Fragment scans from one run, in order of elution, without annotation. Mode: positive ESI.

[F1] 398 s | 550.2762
strong (>30%): 230.1124 337.2226 359.1579
medium (5-30%): 133.0594 155.0794 183.1487 211.1467 213.0865 214.0917 229.0993 229.1585 231.1122 240.1675 244.1248 252.1340 338.2223 360.1618 365.2189
weak (<5%): 136.0747 156.0806 184.1517 212.1467 213.1210 217.1151 217.1303 227.1136 245.1053 245.1275 253.1426 263.1133 268.1738 275.0686 293.1943 331.1736 399.1989 506.2411

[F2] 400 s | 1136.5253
strong (>30%): 397.2063 496.2776 825.4373 826.4376 923.4153 924.4152 1136.5253
medium (5-30%): 284.1208 369.2108 398.2109 497.2349 497.2777 527.2111 610.3177 611.3250 625.3176 640.2985 641.2925 694.3414 709.3854 710.3906 827.4415 838.4250 839.4375 925.4191 1038.5474 1039.5587
weak (<5%): 214.1176 429.2297 468.2828 542.3230 582.3178 626.3257 711.3980 807.4251 907.4484

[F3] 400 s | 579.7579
strong (>30%): 186.1233
medium (5-30%): 127.0877 141.1012 169.0980 183.1476 187.1242 201.1220 208.1054 214.1154 229.1518 284.1238 285.1307 312.1554 369.2102 397.2081 473.2003 496.2722
weak (<5%): 147.0759 150.1178 155.1160 170.1021 211.1443 215.1348 218.1201 226.1170 241.1157 244.1354 245.1264 253.0887 299.1005 313.1556 330.1618 337.1750 398.2060 429.2368 474.2102

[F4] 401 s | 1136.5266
strong (>30%): 397.2067 825.4364 923.4120 924.4152 1136.5258
medium (5-30%): 284.1231 369.2126 398.2101 429.2353 496.2753 497.2382 497.2826 527.2079 610.3203 611.3203 625.3165 640.2932 709.3900 710.3932 826.4418 838.4297 925.4151 1038.5494 1039.5497 1040.5509
weak (<5%): 214.1155 330.1620 344.1823 468.2799 582.3274 583.3207 593.2966 626.3271 694.3523 827.4380 907.4521

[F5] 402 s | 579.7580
strong (>30%): 186.1220
medium (5-30%): 127.0864 141.1004 169.0971 187.1220 201.1219 214.1176 284.1241 312.1558 369.2126 397.2065 496.2767
weak (<5%): 132.0809 133.0891 155.0801 197.0936 197.1206 202.1288 208.1059 211.1399 215.1315 229.1168 229.1518 245.0979 285.1231 299.1014 301.1493 313.1542 321.0860 330.1656 350.1309 383.1892 424.2072 428.1456

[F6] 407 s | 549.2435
strong (>30%): 229.1543
medium (5-30%): 118.0832 133.0595 156.0807 159.0922 166.0871 183.1495 198.0885 213.0858 214.0899 215.1389 225.0845 226.0810 229.0963 230.1097 230.1605 240.0954 241.0838 244.0931 245.0991 246.1155 258.1056 261.1133 274.1234 302.1432 303.0940 333.1194 336.1545 355.1261 368.1500 369.1399 373.1372 421.1424 466.1570 484.1640 549.2492

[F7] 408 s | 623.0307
strong (>30%): 477.9872 540.0067 558.0185 623.0343
medium (5-30%): 229.1510 289.9422 331.9523 351.9600 353.9612 373.9619 393.9710 413.9757 415.9731 455.9904 457.9804 475.9959 541.0126
weak (<5%): 248.9803 267.9388 284.1266 287.9496 309.9549 333.9525 354.9370 395.9645 478.9901

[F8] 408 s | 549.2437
strong (>30%): 229.1546 241.0817 244.0928
medium (5-30%): 101.0717 133.0591 147.0730 155.0779 159.0898 166.0830 173.1282 177.1052 195.0757 201.1223 209.0892 212.1070 213.0882 216.0975 230.1134 230.1598 240.0975 241.0373 245.1111 258.1030 261.1273 339.1996 340.1894 341.1443 351.1282 352.1241 355.1194 369.1415 373.1366 403.1362 421.1973 438.1701 501.1984

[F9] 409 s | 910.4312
strong (>30%): 910.4333
medium (5-30%): 229.1539 797.3430
weak (<5%): 147.0782 170.0571 173.0920 183.1500 215.1351 227.1064 229.1192 230.1135 243.0941 244.1242 245.1106 273.1596 274.0924 286.1060 286.1773 344.1850 383.2237 384.2335 385.2317 399.1849 405.2142 423.2414 428.2129 429.2169 440.2381 454.2299 502.2253 534.2252 582.2115 583.3160 649.3271 798.3509 836.0508

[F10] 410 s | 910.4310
strong (>30%): 910.4352
medium (5-30%): 229.1559 797.3470
weak (<5%): 155.0816 173.0955 183.1474 186.1245 187.1110 201.1264 212.1046 215.1359 216.0935 230.1111 230.1542 244.1295 245.1122 258.1186 263.1005 274.0901 284.1265 326.2091 344.1860 359.1599 383.2274 384.2267 405.2127 406.2149 428.2205 453.2358 454.2250 536.2515 555.3373 597.2767 649.3252 798.3535 799.3604

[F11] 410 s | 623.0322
strong (>30%): 477.9873 540.0067 558.0167 623.0313
medium (5-30%): 229.1548 269.9365 287.9443 289.9424 331.9521 351.9613 393.9716 413.9793 415.9697 455.9914 457.9816 475.9918 478.9882 541.0103
weak (<5%): 186.1216 284.1255 290.9235 291.9382 329.9553 333.9483 353.9554 373.9662 476.9921 559.0215

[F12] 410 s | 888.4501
strong (>30%): 229.1540 383.2276
medium (5-30%): 155.0805 230.1160 230.1551 244.1320 274.0921 286.1750 292.1035 359.1592 365.2141 384.2300 506.2293
weak (<5%): 186.0764 197.1286 201.1250 204.0830 211.1428 217.1304 245.1218 252.1327 270.1448 284.1195 287.1863 312.1567 331.1600 337.2260 344.1808 345.1853 360.1632 385.2281 399.2000 490.2248 507.2336 530.3035 627.3418

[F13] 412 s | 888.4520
strong (>30%): 229.1540 230.1147 274.0952 383.2286 384.2314
medium (5-30%): 155.0826 169.1329 171.0781 199.1043 201.1280 203.1006 204.0862 211.1390 215.1324 227.0985 229.1232 230.1563 244.1232 245.1228 279.1320 284.1192 286.1732 292.0985 310.2057 315.1589 337.2262 341.1599 342.1766 344.1768 359.1620 365.2171 386.0824 406.1962 506.2115 510.2150 601.3196

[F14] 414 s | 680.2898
strong (>30%): 230.1121 680.2894
medium (5-30%): 120.0785 136.0747 171.0840 177.1096 183.1454 187.1074 201.1199 211.1418 213.0874 226.1187 227.1056 229.1532 241.0818 244.1302 245.1129 252.1230 326.2096 349.1726 353.2266 354.1365 355.1771 454.1877 454.2198 467.2129 511.2124 512.2268 551.2491 552.2800 553.3281 622.0311
weak (<5%): 147.0748 183.1121 199.1097 262.1012

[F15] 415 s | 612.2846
strong (>30%): 186.1225 280.1438 397.2065
medium (5-30%): 120.0791 133.0844 147.0775 155.0819 157.0970 169.0971 177.1126 183.1183 187.1326 197.1270 211.1133 211.1432 214.1185 215.1363 227.0807 229.1517 230.1113 244.1267 245.1258 253.0957 281.1472 284.1241 288.1564 302.1739 308.1367 309.1420 328.1627 346.1635 369.2144 396.1133 398.2131 493.2389 496.2681

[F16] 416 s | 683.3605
strong (>30%): 230.1132
medium (5-30%): 213.0866 231.1150 355.1856
weak (<5%): 133.0602 214.1014 244.1266 327.1950 329.1820

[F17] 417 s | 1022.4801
strong (>30%): 245.1142 383.1947 496.2752 595.3441 924.4987 925.5039 1022.4807
medium (5-30%): 229.1565 230.1198 246.1252 263.1368 284.1225 342.1993 355.1983 369.2201 384.1977 397.2101 398.2026 428.1510 429.2419 440.2440 468.2737 469.2880 491.2929 497.2779 531.2181 565.2919 583.3140 596.3461 674.3545 724.3869 793.4751 794.3175 825.4501 827.4476 926.5263

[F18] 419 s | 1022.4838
strong (>30%): 245.1147 496.2719 595.3409 924.5176 925.5060 1022.4862
medium (5-30%): 197.1268 229.1201 229.1545 230.1142 244.1245 283.1346 284.1219 320.1665 330.1686 369.2103 379.1126 383.1952 397.2041 398.2144 429.2341 468.2809 497.2940 498.2703 545.3047 567.3431 583.3285 584.3186 596.3558 625.3170 724.3872 821.4363 825.4214 827.4446 906.4866 926.5039

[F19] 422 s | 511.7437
strong (>30%): 268.1492 284.1247
medium (5-30%): 120.0755 127.0755 155.0810 169.1367 173.0896 187.0697 187.1066 197.0879 197.1239 201.1232 215.1353 245.1084 251.1457 266.1452 269.1535 284.1561 300.1580 312.1492 330.1613 342.1901 351.1982 355.1906 369.2105 383.1889 397.2029 398.2108 413.2158 429.2353 468.2773 496.2696
weak (<5%): 155.1179 225.1073 229.1197 509.2269

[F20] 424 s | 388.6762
strong (>30%): 136.0751 197.1277 203.1017
medium (5-30%): 129.0665 137.0793 141.0627 159.0771 185.0922 198.1314 204.1050 225.1239 340.1482 383.1902
weak (<5%): 106.0488 116.0662 119.0470 146.0568 152.1073 160.0770 181.1318 188.0763 188.1434 205.1047 223.1454 226.1249 229.1040 231.1439 233.1334 251.1380 262.1115 276.1390 279.0953 294.1476 300.1531 341.1525 366.1628

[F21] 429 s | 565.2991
strong (>30%): 193.0947 226.1178 230.1126
medium (5-30%): 115.0855 194.1012 197.1306 213.0870 221.0904 222.0935 229.1541 231.1163 318.1444 339.2022 446.2008 468.2458 559.2958
weak (<5%): 133.0634 198.1241 199.1024 215.1393 217.1238 243.1374 244.1316 245.1242 329.1835 340.2051 355.1612 366.1387 371.1763 397.2072 418.2068 440.2496 455.2921 469.2485 555.3332 560.2895

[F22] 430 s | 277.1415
strong (>30%): 205.0747 219.0568 233.0692 251.0816
medium (5-30%): 184.0757 201.0491 212.0613 277.1432
weak (<5%): 117.0602 129.1405 138.0623 144.0857 147.0605 158.0637 173.0625 183.1351 191.1466 232.0641

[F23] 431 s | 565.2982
strong (>30%): 193.0968 221.0919 226.1181 230.1126
medium (5-30%): 133.0618 194.0984 213.0859 222.0965 227.1215 231.1155 243.1318 318.1436 339.2001 446.2047 447.2028 468.2457 469.2446 559.2825 560.2921
weak (<5%): 101.0684 120.0811 171.1451 186.1211 195.1125 197.1291 198.1211 215.1351 229.1137 244.1279 280.1342 311.2083 335.1664 356.2236 418.2115 455.2890 553.3289

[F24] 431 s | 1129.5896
strong (>30%): 221.0930 446.2029 468.2487 559.2863 688.3281 798.3333 801.4136 900.4812
medium (5-30%): 186.0743 197.1271 203.1029 204.0852 226.1189 230.1127 230.1421 245.1136 302.1703 329.1806 411.1862 447.2091 469.2504 483.2321 560.2957 561.2937 574.2561 581.3315 584.3354 689.3328 690.3317 799.3281 802.4160 820.3012 901.5013 902.4864 1126.5437 1127.4821

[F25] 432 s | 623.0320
strong (>30%): 477.9891 540.0065 623.0315
medium (5-30%): 228.1313 284.1219 289.9417 331.9553 351.9585 393.9684 413.9782 415.9723 455.9851 475.9940 478.9808 541.0085 558.0145
weak (<5%): 201.1221 229.1523 269.9318 270.9828 274.9306 287.9473 290.9309 291.9405 292.9191 312.1545 333.9492 349.9626 353.9554 373.9627 395.9614 457.9811 476.9983 559.0217

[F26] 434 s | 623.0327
strong (>30%): 477.9885 540.0059 558.0146 623.0328
medium (5-30%): 228.1344 284.1240 287.9457 289.9405 291.9376 331.9519 351.9623 393.9688 397.2068 413.9752 415.9727 455.9853 475.9927 541.0078
weak (<5%): 155.0798 168.0006 201.1231 229.1520 267.9385 269.9375 309.9491 311.9455 312.1531 333.9471 349.9656 353.9539 371.9656 395.9667 416.9564 457.9851 478.9770

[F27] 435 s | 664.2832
strong (>30%): 136.0751 203.1016
medium (5-30%): 116.0735 119.0475 120.0813 137.0776 155.0751 183.1496 185.1300 197.1232 204.1108 229.1547 244.1239 299.1188 351.1798 622.0329
weak (<5%): 97.0547 211.1411 213.1306 237.1251 259.0969 262.1228 279.1191 281.1477 314.1510 379.1807 383.1811 397.2166 409.2303 462.1829 493.3604 539.9995 551.3215 622.3320 661.2762 662.2624

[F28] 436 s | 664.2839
strong (>30%): 136.0752 203.1033
medium (5-30%): 137.0780 187.1043 204.1090 215.1386 229.1518 230.1124 231.1152 261.1248 269.1190 622.0355 623.0260 661.3105
weak (<5%): 116.0725 127.0570 131.0757 162.0443 185.0904 205.1041 213.0984 215.0762 226.1239 228.1075 270.1071 281.1257 291.0734 294.0733 310.1554 326.1884 347.1747 348.1804 351.1880 363.1456 449.2586 664.2925

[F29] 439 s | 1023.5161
strong (>30%): 1023.5208
medium (5-30%): 120.0806 183.1540 211.1482 217.1403 229.1507 244.1288 245.1105 280.1407 326.2131 383.1895 383.2309 384.2564 493.2777 496.2785 504.2339 533.1940 583.3292 594.2987 827.4274 828.4466 1020.4641
weak (<5%): 144.0690 170.0605 186.1203 242.1504 254.1529 376.1726 384.2212 409.2658 449.2343 462.2586 520.2066 691.2474 780.4255 1021.4413

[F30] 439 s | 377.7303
strong (>30%): 174.1273 188.1432 227.1000 244.1254 287.2120 315.2056
medium (5-30%): 115.0874 120.0679 132.0996 147.0757 155.1248 169.1378 170.0520 171.0229 171.0647 184.1273 186.0871 188.1164 189.0747 201.1099 211.0824 213.0887 217.1349 218.0966 221.1372 228.1086 281.1076 285.1931 288.1005 288.1981 289.2246 312.1222 316.2061 329.1269 357.1209 357.2856

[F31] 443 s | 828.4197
strong (>30%): 358.1641 386.1592 475.2271 503.2164 596.2944 711.3613
medium (5-30%): 171.0725 183.1497 184.1532 186.1210 199.1072 211.1426 227.1010 229.1523 245.1219 273.0736 284.1263 291.0857 307.0650 326.2111 344.1802 358.1253 359.1652 360.1803 387.1567 439.2318 440.2458 450.2307 455.2265 476.2256 483.2101 504.2123 568.3060 597.3009 712.3579 713.3588

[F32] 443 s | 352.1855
strong (>30%): 179.1197 193.0966
medium (5-30%): 140.0350 140.0739 147.0949 165.0486 175.0899 180.1158 194.0996 207.1132 208.1119 235.1079 236.1093 308.1282
weak (<5%): 123.0277 132.0401 139.9963 142.0141 149.0386 150.0254 170.0571 177.1002 185.0779 186.1109 195.1041 218.0745 230.1416 245.0999 268.1313 275.1962 291.1301 291.1975 306.1266 346.1545

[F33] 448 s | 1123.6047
strong (>30%): 295.1633 344.1791 392.2183 472.2407 511.2887 539.2864 540.2924 583.3224 652.3698 653.3784 780.4359
medium (5-30%): 227.1030 229.1220 247.1287 314.1823 342.1847 345.1805 393.2191 454.2313 455.2105 455.2629 473.2300 486.2703 512.2933 541.2946 584.3300 585.3417 654.3718 669.3939 670.3937 781.4391 926.5200 927.4966 1121.5542
weak (<5%): 456.2680 601.2667

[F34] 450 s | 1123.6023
strong (>30%): 295.1623 344.1812 392.2186 472.2411 511.2923 539.2849 540.2914 583.3229 652.3688
medium (5-30%): 227.0993 245.1131 247.1252 296.1651 314.1851 326.1716 342.1803 345.1822 393.2243 454.2319 455.2650 473.2373 486.2677 512.2957 541.2951 584.3286 585.3282 624.3752 653.3762 654.3800 669.3906 780.4362 781.4349 926.5036 927.5000
weak (<5%): 229.1173 782.4367

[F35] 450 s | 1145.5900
strong (>30%): 1145.5801
medium (5-30%): 229.1532 233.1436 326.2002 344.1765 376.1758 392.2127 441.2437 584.3358 653.3756
weak (<5%): 147.0815 173.0865 215.1339 217.1198 230.1578 243.0658 244.1295 263.1413 283.0991 334.1290 365.2061 373.1618 528.2778 583.3306 585.3482 599.1846 647.2916 652.3684 702.3333 742.3589 781.3857 827.4205 861.2298 881.7258 1046.5256 1142.5123

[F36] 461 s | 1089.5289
strong (>30%): 261.1237 376.1841 377.1876 454.1901 601.2624 714.3428
medium (5-30%): 116.0694 169.1304 229.1562 233.1259 244.0950 244.1272 245.1154 261.0849 262.1207 279.1312 344.1647 367.1791 374.2070 400.1813 455.1918 489.2602 527.2742 554.3273 556.2512 573.2616 574.2817 584.3185 602.2587 604.3167 652.3643 714.2782 715.3419 764.4203 975.4622 1087.4485

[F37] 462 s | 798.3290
strong (>30%): 798.3315
medium (5-30%): 412.1909 459.1852 460.1837 574.2127 575.2098
weak (<5%): 102.0561 183.1488 186.1236 209.1045 229.1560 230.1142 244.1289 245.1141 252.1017 337.2103 392.1737 433.1679 437.1601 441.1797 461.1939 467.1734 470.2850 487.1798 524.2375 528.2193 529.1992 529.2259 539.1799 556.1989 557.1902 596.2261 711.2912 736.3180 780.3191 781.3572

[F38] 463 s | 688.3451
strong (>30%): 183.1477 211.1425 268.0711 335.1495 363.1443
medium (5-30%): 101.0730 102.0558 116.0712 120.0789 155.0823 181.1006 184.1558 185.1555 203.1008 229.1520 230.1095 230.1653 243.1266 244.1287 245.1110 279.1005 284.1311 284.1585 312.1584 322.1641 326.2093 336.1516 364.1471 395.1662 430.2911 460.1912 571.2324 573.3080 601.2579
weak (<5%): 579.2914 685.2614

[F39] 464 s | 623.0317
strong (>30%): 477.9893 540.0042 623.0324
medium (5-30%): 125.9893 289.9436 331.9532 351.9589 373.9633 393.9695 413.9766 415.9747 455.9872 457.9817 475.9941 541.0071 558.0168
weak (<5%): 204.9719 245.9351 269.9384 274.9303 291.9387 311.9457 329.9574 353.9489 411.9785 478.9901

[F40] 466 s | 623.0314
strong (>30%): 477.9884 540.0069 623.0319
medium (5-30%): 331.9524 351.9578 393.9699 413.9759 415.9713 455.9852 457.9827 475.9949 541.0081 558.0173
weak (<5%): 229.1542 287.9478 289.9408 290.9278 291.9403 311.9427 329.9527 333.9448 391.9734 478.9907 559.0161

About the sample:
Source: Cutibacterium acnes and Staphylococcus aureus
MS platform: maXis
Method: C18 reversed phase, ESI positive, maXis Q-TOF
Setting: anaerobic culture
Treatment: coculture
Medium: BHI liquid medium
Strain: KPA171202 and JE2
Material: culture supernatant XAD16 extract
Project: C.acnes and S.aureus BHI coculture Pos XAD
